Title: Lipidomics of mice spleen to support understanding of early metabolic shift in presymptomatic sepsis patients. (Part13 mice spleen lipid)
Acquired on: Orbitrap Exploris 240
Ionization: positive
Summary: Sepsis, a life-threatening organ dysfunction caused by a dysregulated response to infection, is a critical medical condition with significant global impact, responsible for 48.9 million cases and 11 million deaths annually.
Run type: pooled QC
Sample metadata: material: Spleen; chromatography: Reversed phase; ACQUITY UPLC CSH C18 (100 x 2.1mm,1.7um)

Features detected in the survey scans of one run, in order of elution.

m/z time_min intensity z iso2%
1049.208 13.10 3.7e6 1 -
1104.265 13.10 2.8e6 1 -
1163.289 13.10 2.7e6 1 -
1162.291 13.10 2.2e6 - -
1148.308 13.10 1.4e6 1 100
1051.152 13.10 9.6e5 1 56
1028.183 13.10 9.4e5 1 62
1160.229 13.10 6.6e5 1 -
1104.172 13.10 6.2e5 1 101
937.271 13.10 5.9e5 - -
936.270 13.10 5.3e5 - -
1070.219 13.10 5.0e5 1 -
753.562 13.10 4.9e5 - -
1087.250 13.12 2.1e6 1 60
1065.134 13.12 9.1e5 1 106
1042.225 13.12 9.0e5 1 -
891.212 13.12 7.4e5 1 66
1027.183 13.12 7.3e5 - -
720.556 13.12 6.2e5 - -
389.397 13.12 5.5e5 - -
1058.255 13.13 2.8e6 - -
1118.223 13.13 2.0e6 1 99
924.271 13.13 2.0e6 - -
1140.255 13.13 9.7e5 1 -
1166.283 13.13 8.2e5 1 -
1117.227 13.13 7.4e5 - -
730.575 13.13 6.7e5 - -
750.554 13.13 5.0e5 - -
1156.186 13.13 4.9e5 - -
1254.189 13.14 3.2e6 1 -
1061.256 13.14 2.0e6 1 28
1222.326 13.14 1.3e6 - -
1176.294 13.14 1.2e6 1 106
1195.313 13.14 1.1e6 - -
684.204 13.14 1.0e6 - -
1003.288 13.14 8.7e5 - -
722.528 13.14 7.3e5 - -
610.541 13.15 6.0e6 1 -
836.256 13.15 3.8e6 1 -
835.258 13.15 3.7e6 - -
1310.250 13.15 2.9e6 1 -
615.496 13.15 2.1e6 1 -
1223.327 13.15 1.8e6 1 58
966.317 13.15 1.7e6 - -
795.183 13.15 1.6e6 - -
738.548 13.15 1.3e6 - -
680.480 13.15 1.3e6 - -
1192.316 13.16 5.1e6 1 -
651.145 13.16 5.0e6 1 46
663.454 13.16 2.3e6 - -
967.316 13.16 1.9e6 - -
840.650 13.16 1.3e6 - -
1255.280 13.17 1.9e6 - -
1118.351 13.18 6.4e6 1 -
1087.323 13.18 3.5e6 - -
1098.321 13.18 3.1e6 - -
371.101 13.19 6.8e6 1 -
429.089 13.19 5.2e6 1 -
225.043 13.19 4.7e6 - -
1057.286 13.19 4.7e6 - -
1083.261 13.19 3.7e6 - -
308.026 13.19 3.6e6 - -
281.051 13.19 3.2e6 - -
227.451 13.19 3.2e6 - -
341.018 13.19 2.5e6 - -
268.572 13.19 2.5e6 - -
286.010 13.19 1.7e6 - -
1081.258 13.20 7.6e6 - -
268.082 13.20 4.5e6 - -
445.120 13.20 4.4e6 1 -
1075.110 13.20 4.3e6 - -
1075.502 13.20 4.1e6 - -
268.581 13.20 3.9e6 - -
268.331 13.20 3.8e6 - -
268.830 13.20 2.8e6 - -
269.978 13.20 2.2e6 - -
1099.321 13.21 6.5e6 - -
1073.545 13.21 3.2e6 - -
268.823 13.21 2.0e6 - -
227.022 13.21 1.8e6 - -
1113.334 13.22 6.1e6 - -
1026.283 13.23 5.0e6 - -
702.214 13.23 1.6e6 - -
1028.283 13.24 5.0e6 1 -
876.303 13.24 4.5e6 1 66
1088.325 13.24 2.0e6 - -
1010.252 13.24 2.0e6 - -
657.486 13.24 1.9e6 - -
891.319 13.24 1.7e6 - -
624.237 13.26 6.2e6 - -
834.258 13.26 6.1e6 1 62
625.237 13.26 4.1e6 1 -
641.512 13.26 3.8e6 1 -
1005.167 13.26 1.7e6 1 -
814.481 13.26 8.8e5 - -
1160.232 13.27 2.3e6 1 -
1010.325 13.27 1.8e6 1 75
1106.172 13.27 1.8e6 - -
790.584 13.27 1.3e6 - -
821.479 13.27 1.3e6 - -
739.550 13.27 1.2e6 - -
774.570 13.27 1.1e6 - -
628.195 13.27 1.1e6 - -
389.397 13.27 9.5e5 - -
776.077 13.27 8.0e5 - -
766.572 13.28 1.6e6 - -
1104.175 13.28 1.6e6 1 -
816.100 13.28 1.4e6 - -
810.598 13.28 1.4e6 1 -
618.582 13.28 9.5e5 - -
703.214 13.28 8.3e5 - -
803.470 13.28 6.9e5 - -
953.264 13.29 2.6e6 1 41
780.591 13.29 2.5e6 1 -
952.262 13.29 1.9e6 - -
775.907 13.29 1.6e6 - -
761.562 13.29 1.2e6 - -
823.355 13.29 1.1e6 - -
769.455 13.29 1.1e6 - -
780.796 13.29 1.0e6 - -
836.115 13.29 8.1e5 - -
1240.263 13.29 7.8e5 - -
704.212 13.29 7.1e5 - -
1296.343 13.30 7.5e6 1 -
1014.267 13.30 7.4e6 1 -
799.669 13.30 2.7e6 1 -
797.588 13.30 1.6e6 - -
1354.405 13.30 1.4e6 1 52
1017.265 13.30 1.1e6 - -
779.242 13.30 1.0e6 - -
782.689 13.30 9.9e5 - -
803.250 13.30 9.3e5 - -
1008.165 13.30 8.6e5 - -
850.500 13.30 7.7e5 - -
803.342 13.30 7.5e5 - -
845.120 13.30 7.3e5 - -
772.903 13.30 7.3e5 - -
823.229 13.30 6.8e5 - -
787.246 13.30 6.1e5 - -
1027.283 13.31 5.0e6 - -
1222.326 13.31 4.8e6 1 -
773.654 13.31 2.4e6 1 -
796.585 13.31 1.8e6 - -
835.868 13.31 1.2e6 - -
759.563 13.31 9.5e5 - -
1234.251 13.31 6.6e5 - -
763.008 13.31 5.9e5 - -
808.846 13.31 5.6e5 - -
813.684 13.32 2.8e6 1 -
834.116 13.32 1.5e6 2 -
1179.194 13.32 1.1e6 1 -
822.603 13.32 1.0e6 - -
772.682 13.32 1.0e6 - -
1235.250 13.32 9.7e5 - -
787.136 13.32 9.6e5 - -
793.586 13.32 8.5e5 - -
767.567 13.32 6.8e5 - -
780.465 13.32 6.8e5 - -
808.666 13.33 3.2e6 1 -
830.650 13.33 2.1e6 1 -
798.590 13.33 1.3e6 - -
772.583 13.33 1.3e6 - -
776.617 13.33 1.1e6 - -
723.532 13.33 7.6e5 - -
814.599 13.33 7.4e5 - -
813.155 13.33 6.2e5 - -
685.435 13.33 6.2e5 - -
788.693 13.33 6.1e5 - -
708.512 13.34 1.6e6 1 -
824.653 13.34 1.4e6 1 -
764.573 13.34 1.0e6 - -
805.098 13.34 9.3e5 - -
1178.194 13.34 9.1e5 - -
950.706 13.34 8.3e5 - -
835.619 13.34 8.0e5 - -
1271.239 13.34 6.2e5 - -
751.557 13.34 5.4e5 - -
814.939 13.34 5.3e5 - -
983.259 13.35 2.5e6 - -
982.259 13.35 2.4e6 - -
857.633 13.35 7.1e5 - -
804.931 13.35 6.9e5 - -
605.585 13.36 9.6e5 - -
610.540 13.36 9.2e5 - -
846.626 13.36 8.4e5 - -
985.533 13.36 5.9e5 - -
985.933 13.36 4.9e5 - -
892.298 13.38 7.4e6 1 -
895.297 13.38 2.9e6 1 -
950.285 13.38 1.8e6 1 -
1238.263 13.38 1.4e6 1 -
644.598 13.38 1.0e6 - -
815.215 13.38 1.0e6 - -
816.217 13.38 1.0e6 - -
778.232 13.38 8.4e5 - -
953.283 13.38 7.2e5 - -
610.625 13.38 5.4e5 - -
1051.153 13.39 5.7e6 1 44
1163.285 13.39 5.0e6 1 -
1050.155 13.39 4.8e6 - -
964.302 13.39 3.2e6 1 -
936.270 13.39 2.8e6 1 65
565.567 13.39 2.7e6 1 -
1312.250 13.39 2.1e6 1 37
1224.248 13.39 2.0e6 1 43
638.656 13.39 2.0e6 1 -
1254.190 13.39 1.7e6 1 -
1236.263 13.39 1.7e6 - -
1310.251 13.39 1.5e6 1 -
1070.220 13.39 1.2e6 1 -
776.232 13.39 1.0e6 - -
1141.204 13.39 9.5e5 - -
1032.171 13.39 6.8e5 - -
463.131 13.39 5.0e5 - -
962.318 13.39 4.9e5 - -
1332.206 13.39 4.9e5 - -
1387.270 13.39 4.9e5 - -
1162.283 13.40 4.3e6 - -
1132.275 13.40 3.7e6 1 -
1222.248 13.40 1.6e6 - -
802.632 13.40 1.1e6 1 -
830.609 13.40 8.4e5 - -
1448.361 13.40 6.2e5 - -
833.613 13.40 6.1e5 - -
1257.278 13.40 5.5e5 - -
1066.134 13.41 3.3e6 1 54
1027.179 13.41 2.7e6 1 96
1167.281 13.41 1.0e6 1 -
1329.210 13.41 7.8e5 1 62
368.425 13.41 7.5e5 - -
997.340 13.41 6.6e5 - -
682.278 13.41 5.8e5 - -
1195.314 13.42 4.2e6 1 15
1049.152 13.42 3.8e6 - -
1178.298 13.42 3.6e6 - -
1065.134 13.42 3.0e6 - -
1255.282 13.42 2.5e6 - -
938.128 13.42 1.8e6 1 46
937.127 13.42 1.7e6 - -
1180.295 13.42 1.5e6 - -
794.312 13.42 1.5e6 - -
795.313 13.42 1.3e6 1 -
1156.184 13.42 1.3e6 - -
1054.155 13.42 1.2e6 1 -
802.573 13.42 1.0e6 1 -
1099.216 13.42 1.0e6 - -
1011.168 13.42 9.6e5 1 -
777.232 13.42 7.5e5 - -
819.277 13.42 6.5e5 - -
872.817 13.42 5.6e5 - -
1253.282 13.43 6.9e6 - -
800.268 13.43 2.1e6 1 54
1223.248 13.43 1.7e6 - -
800.672 13.43 7.5e5 - -
882.490 13.43 6.2e5 - -
803.263 13.43 5.9e5 - -
817.193 13.44 2.8e6 1 69
804.591 13.44 2.0e6 1 -
1148.309 13.44 1.5e6 1 108
1268.240 13.44 1.1e6 - -
834.221 13.44 8.5e5 - -
1034.380 13.45 3.6e6 1 86
952.303 13.45 1.2e6 - -
891.212 13.46 1.7e6 1 93
972.296 13.46 1.4e6 - -
1024.358 13.46 1.4e6 1 69
644.561 13.46 1.1e6 1 -
1325.302 13.46 7.0e5 - -
866.663 13.47 2.2e6 1 -
801.162 13.47 1.2e6 1 66
681.484 13.47 1.0e6 - -
832.293 13.47 9.7e5 - -
1118.349 13.47 9.2e5 - -
1402.301 13.47 7.4e5 - -
1283.294 13.47 7.3e5 - -
834.294 13.47 6.6e5 - -
853.262 13.47 5.9e5 - -
1404.207 13.47 5.5e5 1 107
300.144 13.47 5.0e5 - -
1208.272 13.48 1.2e6 1 -
852.270 13.48 1.1e6 - -
1347.238 13.48 1.1e6 - -
728.265 13.48 8.9e5 - -
904.334 13.48 8.5e5 1 75
774.637 13.49 3.0e6 1 -
1179.296 13.49 2.3e6 - -
1025.264 13.49 9.4e5 - -
670.577 13.49 6.3e5 - -
1117.233 13.49 5.4e5 - -
1005.166 13.50 7.2e6 1 92
1176.291 13.50 4.4e6 1 -
877.160 13.50 2.8e6 1 62
1010.251 13.50 2.3e6 1 -
680.481 13.50 2.3e6 - -
1141.202 13.50 1.9e6 1 54
949.198 13.50 1.6e6 1 98
1155.181 13.50 1.3e6 - -
1181.293 13.50 1.0e6 - -
814.338 13.50 8.3e5 - -
1282.293 13.50 7.0e5 - -
952.188 13.50 6.0e5 - -
989.187 13.52 5.8e6 - -
1118.222 13.52 5.5e6 1 94
1084.344 13.52 4.8e6 1 87
1175.284 13.52 2.8e6 - -
1174.286 13.52 1.8e6 - -
1157.182 13.52 1.3e6 1 60
800.651 13.52 1.2e6 1 -
1344.239 13.52 1.2e6 - -
1103.193 13.52 1.1e6 1 -
1211.271 13.52 9.1e5 1 -
1160.263 13.52 7.9e5 1 -
1043.230 13.52 7.2e5 - -
1106.186 13.52 5.7e5 - -
802.248 13.53 2.7e6 1 53
850.669 13.53 2.4e6 1 -
1062.254 13.53 2.3e6 - -
1348.235 13.53 7.4e5 1 -
1216.149 13.53 5.6e5 - -
537.536 13.53 5.4e5 - -
999.291 13.54 6.0e6 1 61
1284.275 13.54 3.2e6 1 -
782.607 13.54 2.6e6 1 -
1446.157 13.54 1.9e6 1 -
1193.239 13.54 1.2e6 - -
1054.359 13.54 9.6e5 - -
1192.239 13.54 9.1e5 - -
1102.194 13.54 9.0e5 - -
1327.305 13.54 6.9e5 - -
980.333 13.55 7.4e6 - -
1254.282 13.55 4.5e6 - -
1387.193 13.55 4.5e6 1 93
945.200 13.55 4.1e6 1 87
931.219 13.55 3.7e6 1 -
1386.192 13.55 3.0e6 - -
824.652 13.55 3.0e6 1 -
930.223 13.55 2.8e6 - -
929.226 13.55 2.1e6 - -
1296.345 13.55 1.7e6 - -
1237.266 13.55 1.7e6 - -
1340.336 13.55 1.4e6 1 -
950.285 13.55 1.3e6 - -
1056.350 13.55 1.2e6 - -
834.220 13.55 1.0e6 - -
965.302 13.55 7.4e5 - -
738.550 13.56 3.3e6 - -
730.575 13.56 2.9e6 - -
758.222 13.56 2.0e6 - -
1443.256 13.56 1.7e6 1 -
1058.255 13.57 6.3e6 - -
908.280 13.57 3.2e6 - -
910.279 13.57 3.0e6 - -
951.290 13.57 2.1e6 - -
1059.256 13.58 7.2e6 1 60
1013.264 13.58 6.1e6 - -
1007.343 13.58 5.1e6 - -
969.447 13.58 3.8e6 - -
993.330 13.58 2.8e6 - -
300.062 13.58 1.7e6 - -
308.026 13.59 2.4e6 - -
285.010 13.60 6.2e6 - -
268.978 13.61 7.6e6 - -
1173.339 13.61 6.6e6 - -
371.101 13.61 4.5e6 - -
780.590 13.61 4.4e6 1 -
1370.363 13.61 4.4e6 1 -
287.086 13.61 3.7e6 - -
225.043 13.61 3.2e6 - -
287.326 13.61 2.8e6 - -
344.976 13.61 2.6e6 - -
227.450 13.61 2.4e6 - -
1148.542 13.62 7.0e6 - -
1187.354 13.62 6.1e6 - -
429.089 13.62 5.2e6 - -
1132.299 13.62 4.8e6 1 -
286.837 13.62 3.8e6 - -
286.587 13.62 3.1e6 - -
445.120 13.62 3.0e6 - -
341.018 13.62 2.9e6 - -
287.336 13.62 2.8e6 - -
1131.305 13.62 2.5e6 - -
227.022 13.62 2.5e6 - -
286.577 13.62 2.4e6 - -
415.037 13.63 2.4e6 - -
1160.342 13.65 2.0e6 1 -
809.652 13.66 3.2e6 - -
819.193 13.66 2.8e6 - -
1163.281 13.67 5.2e6 1 59
1297.344 13.67 4.8e6 1 74
816.648 13.67 4.7e6 1 -
981.334 13.67 4.5e6 1 57
1119.224 13.67 4.4e6 1 65
790.632 13.67 3.8e6 1 -
1118.225 13.67 3.8e6 - -
817.193 13.67 3.8e6 - -
1296.343 13.67 3.6e6 - -
1141.206 13.67 2.5e6 1 44
889.234 13.67 2.4e6 - -
1001.289 13.67 2.2e6 - -
972.301 13.67 2.0e6 - -
